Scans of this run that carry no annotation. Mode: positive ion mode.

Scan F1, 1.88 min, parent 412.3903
412.3895,100; 59.0631,82; 100.1127,76; 217.0220,64; 232.9834,48; 218.0206,45; 293.0070,34; 149.0212,13; 395.2332,11; 377.2238,9
353.2620,9; 85.0301,7; 251.2345,7; 324.3224,7; 55.0527,7; 377.3128,7; 151.0288,6; 148.8909,6; 395.2963,5; 292.0303,4
254.1105,4; 99.0500,3

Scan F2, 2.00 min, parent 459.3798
459.3820,100; 59.0630,48; 399.2711,4; 441.2953,3; 371.1765,3; 338.9711,3; 277.1884,3; 319.1966,2; 256.9632,2

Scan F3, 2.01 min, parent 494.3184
195.0360,100; 494.3180,15; 116.9675,13; 282.2787,6

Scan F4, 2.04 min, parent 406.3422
406.3405,100; 59.0627,71; 223.0592,34; 281.0553,19; 207.0334,17; 389.2962,9; 389.3129,9; 195.0360,6; 225.0397,4; 81.0842,4
389.2183,3

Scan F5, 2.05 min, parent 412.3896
412.3889,100; 59.0630,99; 100.1122,17; 293.0058,17; 232.9829,17; 352.0339,9; 377.2677,9; 324.3241,6; 250.9939,5; 228.1879,5
143.1464,5

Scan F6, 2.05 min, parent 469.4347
469.4301,100; 100.1134,55; 195.0351,22; 328.2973,21; 336.3291,17; 83.0890,10; 284.1755,8; 349.1492,7; 327.2821,7; 426.3615,6
336.3178,3

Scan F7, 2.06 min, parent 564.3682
195.0349,100; 564.3665,71; 184.0707,13; 100.1132,13; 116.9688,13; 547.2756,12; 413.1991,10; 119.0841,9; 506.3707,7; 279.1238,7
133.0674,6; 547.2545,5; 502.2289,5; 482.2672,5; 184.0772,4; 370.2935,4

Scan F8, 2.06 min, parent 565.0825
371.0535,100; 195.0365,25; 329.0065,15; 565.0851,8; 116.9680,5

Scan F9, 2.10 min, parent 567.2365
567.2376,100; 59.0629,20; 373.0539,11; 197.0346,3; 507.3536,2; 473.2584,2; 482.2599,2; 195.0467,1; 104.1112,1

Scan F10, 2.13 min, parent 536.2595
476.2461,100; 415.1930,54; 536.2655,29; 433.2032,21; 184.0761,8; 357.2971,6; 161.9642,6; 427.2997,6; 477.2504,5

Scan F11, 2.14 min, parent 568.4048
510.3558,100; 184.0736,12; 568.4082,10; 492.3421,6

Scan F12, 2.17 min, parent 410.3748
410.3745,100; 59.0631,62; 149.0234,22; 393.2297,7; 279.1595,3

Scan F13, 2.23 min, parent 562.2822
502.2590,100; 441.2087,84; 562.2837,21; 459.2180,14; 161.9631,4

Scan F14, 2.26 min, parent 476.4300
296.2000,100; 476.4304,78; 295.1935,55; 356.2178,48; 100.1122,25; 314.2090,20; 355.2120,12; 313.2019,10; 415.2606,10; 374.2320,9
459.2881,7; 416.2389,6; 459.2684,5

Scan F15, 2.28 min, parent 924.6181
394.3518,100; 377.3241,68; 195.1229,38; 531.2748,8; 546.3596,7; 924.6146,7; 411.0420,5

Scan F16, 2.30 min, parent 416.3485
296.1981,100; 416.3489,43; 59.0627,30; 295.1948,27; 356.2196,22; 314.2073,13; 399.2531,11; 399.1963,9; 356.2603,4; 313.2052,4
399.3265,4; 297.1952,4

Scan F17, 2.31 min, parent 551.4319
534.2885,100; 295.1942,43; 551.4320,32; 119.0855,26; 464.3134,20; 120.0893,12; 238.1665,9; 491.2365,8; 313.2041,6; 309.1314,6
133.0653,5; 414.1976,5; 237.1631,4; 236.1512,4; 279.1300,4

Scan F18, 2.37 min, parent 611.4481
295.1949,100; 551.4329,76; 611.4505,54; 551.2437,13; 483.2823,13; 491.2321,12; 313.2052,12; 281.1801,9; 195.0377,9; 417.1742,9
232.9830,9; 490.2301,8; 356.0722,7; 355.2108,7; 417.2180,7; 312.2617,6; 441.1716,6; 489.2150,6; 387.1275,6; 355.0742,6
311.2558,5; 491.1500,5; 355.2278,5; 549.3054,5; 575.1905,5; 551.1359,5; 514.1463,4

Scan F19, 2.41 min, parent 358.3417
341.0936,100; 59.0629,37; 358.3410,20; 256.9648,18; 196.9155,4

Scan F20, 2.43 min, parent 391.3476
149.0236,100; 391.3505,29; 59.0634,29; 116.9683,16; 195.0362,13; 197.0397,13; 356.2951,11; 167.0359,8; 196.0433,5; 331.2296,5
232.9822,5; 177.0883,5; 279.1583,5

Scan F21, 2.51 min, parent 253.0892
195.0361,100; 116.9683,68; 59.0630,37; 253.0892,9; 134.9779,6

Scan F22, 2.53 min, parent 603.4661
321.2094,100; 603.4673,73; 339.2171,12; 473.3707,5; 505.3109,4; 348.2967,4; 395.1770,4

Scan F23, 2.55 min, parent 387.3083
327.2260,100; 387.3061,33; 195.0345,22; 369.0457,10; 193.0221,7; 100.1127,7; 370.3450,6; 369.2892,6; 116.9682,5; 215.0292,5
193.1372,4

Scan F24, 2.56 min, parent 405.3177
195.0361,100; 387.3374,42; 313.2738,37; 387.3079,23; 59.0634,21; 116.9718,16; 100.1141,15; 131.0700,14; 387.0508,12; 361.2029,11
345.2282,11; 278.2164,10; 211.0309,9; 167.0385,8

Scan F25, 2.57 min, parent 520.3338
195.0356,100; 520.3409,25; 459.2078,21; 116.9704,11; 503.3038,9; 477.2313,6

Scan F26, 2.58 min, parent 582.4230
524.3698,100; 520.2673,13; 184.0740,10; 506.3575,8; 459.2206,6

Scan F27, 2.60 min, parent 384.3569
59.0625,100; 384.3558,56; 367.2658,7; 149.0192,5

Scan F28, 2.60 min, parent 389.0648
195.0360,100; 116.9681,25; 371.0539,22; 389.0631,8

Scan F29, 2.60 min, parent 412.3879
412.3893,100; 59.0629,66; 100.1121,35; 218.0231,31; 232.9810,26; 217.0186,25; 292.9991,21; 352.0368,15; 376.3194,8; 195.0416,6
377.3449,6; 352.3161,5; 324.3224,5; 395.3853,4; 376.3381,4; 353.2639,4; 352.0559,3; 148.8949,3

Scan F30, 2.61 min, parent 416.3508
416.3538,100; 59.0631,53; 399.2545,34; 297.2800,14; 399.3564,9; 371.2149,7; 381.3457,7; 255.1942,7; 371.2261,5; 314.9802,5
100.1141,4; 129.0568,4; 375.1959,4; 356.0373,4; 304.0887,4; 399.3232,3; 381.3210,3; 196.1222,3; 73.0309,3; 313.3224,3
88.0756,3; 177.1060,2

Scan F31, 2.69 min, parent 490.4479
490.4426,100; 430.2552,90; 296.1982,49; 100.1128,33; 295.1912,27; 370.2324,14; 429.2676,13; 314.2183,8; 448.2797,4; 313.2088,4
431.2708,4; 472.3173,4

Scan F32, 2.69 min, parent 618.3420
618.3387,100; 531.2736,81; 119.0852,23; 88.0767,15; 263.1285,14; 397.2002,12; 411.1709,11; 133.0647,8; 235.1507,5; 600.4130,3

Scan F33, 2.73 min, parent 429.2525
295.1942,100; 429.2524,77; 313.2040,12; 369.2325,11

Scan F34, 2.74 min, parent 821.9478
659.2865,100; 637.3018,81; 656.8093,19; 581.2378,17; 654.3304,17; 821.9407,9; 638.3097,5

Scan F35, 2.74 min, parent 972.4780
637.3035,100; 654.3286,25; 972.4751,19; 581.2391,17

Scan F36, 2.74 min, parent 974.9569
637.3020,100; 659.2828,69; 974.9556,50; 581.2385,20; 654.3277,18; 638.3066,11; 639.3101,7; 640.3135,5; 655.3304,5; 966.4628,5

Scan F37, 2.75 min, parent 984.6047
637.3030,100; 654.3291,56; 581.2401,10; 984.6013,5

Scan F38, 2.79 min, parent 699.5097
699.5064,100; 369.2396,48; 295.1948,44; 625.4683,38; 607.4594,33; 387.2424,29; 639.3082,14; 639.4851,9; 313.2051,6; 583.2488,5
461.2764,4; 369.2955,3; 638.3180,3; 534.3726,3; 353.2659,3; 659.2934,2; 429.2490,2; 351.2208,2

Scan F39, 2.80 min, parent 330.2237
149.0240,100; 312.3248,92; 91.0550,71; 313.1451,60; 205.0882,42; 277.2169,20; 295.2256,17; 313.2479,12; 295.2405,10; 113.0950,10
147.1186,9; 312.3617,8; 57.0771,7; 121.1047,6; 133.0980,6; 95.0844,5; 183.1317,5; 79.0579,5; 277.2299,5; 135.1173,4
239.0712,4; 125.0957,4

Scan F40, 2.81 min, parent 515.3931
350.2572,100; 515.3972,96; 295.1959,35; 387.2430,23; 313.2724,17; 223.0500,9; 231.1416,8; 321.2042,6; 131.0022,5; 112.0264,4

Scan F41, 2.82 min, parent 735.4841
735.4808,100; 699.5079,29; 625.4694,23; 295.1937,22; 607.4573,14; 369.2290,13; 387.2392,9; 405.2064,8; 461.2763,3; 313.2031,3
662.4221,1; 588.4023,1

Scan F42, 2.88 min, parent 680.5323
332.2888,100; 515.3972,95; 350.2593,74; 331.2835,72; 333.2904,63; 314.2763,62; 313.2741,52; 349.3143,47; 315.2825,41; 348.3118,37
350.3161,32; 387.2421,13; 239.2387,11; 240.2395,10; 680.5306,7; 663.4573,6; 184.0727,5; 231.1441,5; 350.0642,5; 295.1952,4
241.2447,4

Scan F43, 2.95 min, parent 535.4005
535.3956,100; 526.8903,29; 394.3384,25; 195.0371,16; 294.3129,13; 475.2971,13; 89.0615,7; 414.9546,7; 133.0884,6; 517.3585,6
504.2768,6; 415.2473,6; 398.0455,5; 256.9694,5; 177.1092,5; 414.9403,4; 312.3178,4; 517.3381,4; 219.1140,4; 503.3152,4
317.6958,4; 221.1304,3; 313.3025,3; 309.1843,3; 475.2081,3; 455.3763,3; 431.2582,3; 373.2242,3

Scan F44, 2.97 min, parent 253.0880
195.0368,100; 116.9692,74; 59.0636,38; 253.0908,12; 134.9803,5

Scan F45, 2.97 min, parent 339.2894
339.2881,100; 219.0173,22; 98.9774,14; 158.9933,12; 256.9630,12; 219.0560,10; 114.9643,9; 69.0733,9; 309.3248,8; 195.0355,6
95.0851,6; 116.9681,5; 265.2612,4; 135.1175,3; 81.0736,3; 121.0962,3; 55.0594,2; 97.1029,2; 121.1086,1; 57.0344,1
57.0749,1; 55.0566,1; 218.9200,1

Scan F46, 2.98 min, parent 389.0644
195.0366,100; 116.9689,31; 371.0545,17; 389.0677,7; 134.9789,4

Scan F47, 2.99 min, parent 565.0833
371.0534,100; 505.2791,21; 195.0359,20; 444.2245,10; 329.0070,8; 565.0844,7; 466.3272,5; 504.2732,5; 310.9971,5

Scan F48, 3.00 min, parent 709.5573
379.2816,100; 353.2646,26

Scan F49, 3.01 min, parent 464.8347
195.0356,100; 310.3234,95; 292.3018,55; 100.1134,45; 446.2861,23

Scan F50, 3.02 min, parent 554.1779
371.1023,100; 355.0698,76; 223.0645,29; 281.0522,21; 554.1760,20; 266.9986,20; 207.0331,13; 341.0225,6; 297.0836,6; 519.1450,4

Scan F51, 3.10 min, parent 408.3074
250.1785,100; 408.3063,85; 221.1755,68; 266.1734,37; 362.3044,22; 406.2935,21; 81.0199,15; 206.1521,10; 178.1203,8; 192.1354,6
164.1044,6; 94.0274,6; 220.1684,6; 248.1616,5; 222.1840,5; 150.0886,5

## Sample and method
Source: Mus musculus
Strain: BKS (C57BLKS/J)
Material: sciatic nerve
Genotype: wild type
Treatment: high-fat diet (54% kcal lard)
Method: QTOF positive mode
Time: 36 weeks of age
Title: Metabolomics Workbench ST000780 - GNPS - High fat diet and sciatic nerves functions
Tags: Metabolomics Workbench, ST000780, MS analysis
